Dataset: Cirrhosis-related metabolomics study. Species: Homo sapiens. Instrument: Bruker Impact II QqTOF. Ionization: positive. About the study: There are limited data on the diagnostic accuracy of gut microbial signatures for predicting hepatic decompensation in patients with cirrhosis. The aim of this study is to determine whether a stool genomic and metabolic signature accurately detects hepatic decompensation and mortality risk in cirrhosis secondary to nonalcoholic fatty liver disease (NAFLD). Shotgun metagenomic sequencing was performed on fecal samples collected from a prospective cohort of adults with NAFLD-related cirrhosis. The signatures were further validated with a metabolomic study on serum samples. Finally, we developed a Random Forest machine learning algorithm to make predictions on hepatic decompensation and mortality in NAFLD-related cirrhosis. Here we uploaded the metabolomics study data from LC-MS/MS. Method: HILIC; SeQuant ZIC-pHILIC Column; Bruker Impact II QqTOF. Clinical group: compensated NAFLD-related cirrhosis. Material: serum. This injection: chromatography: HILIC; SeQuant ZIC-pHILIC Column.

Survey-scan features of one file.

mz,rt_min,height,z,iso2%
682.314,4.44,6.8e2,-,-
510.357,4.49,1.7e3,-,-
358.207,4.49,1.3e3,-,-
798.357,4.49,7.9e2,-,-
125.071,4.53,1.8e3,-,-
804.355,4.53,5.4e2,-,-
518.326,4.58,1.8e3,-,-
482.325,4.58,1.4e3,-,-
267.143,4.58,1.1e3,-,-
599.316,4.58,8.9e2,-,-
697.485,4.58,8.5e2,-,-
123.081,4.58,7.8e2,-,-
719.505,4.58,7.6e2,-,-
713.837,4.58,4.9e2,-,-
603.295,4.63,1.2e3,-,-
623.317,4.63,1.1e3,-,-
338.342,4.63,6.5e2,-,-
690.148,4.63,5.4e2,-,-
712.329,4.63,5.2e2,-,-
597.303,4.68,1.5e3,-,-
638.332,4.68,1.1e3,-,-
432.237,4.68,1.1e3,-,-
545.293,4.68,1.0e3,-,-
528.263,4.68,7.7e2,-,-
469.314,4.68,6.9e2,-,-
543.329,4.68,6.8e2,-,-
649.250,4.73,1.4e3,-,-
146.061,4.73,1.1e3,-,-
314.180,4.73,1.1e3,-,-
431.228,4.73,8.9e2,-,-
512.267,4.73,7.6e2,-,-
334.167,4.73,7.0e2,-,-
905.594,4.73,6.5e2,-,-
642.153,4.73,6.2e2,-,-
189.113,4.78,2.5e3,-,-
191.165,4.78,1.9e3,-,-
171.102,4.78,1.9e3,-,-
139.076,4.78,1.8e3,-,-
107.049,4.78,1.1e3,-,-
238.107,4.78,9.6e2,-,-
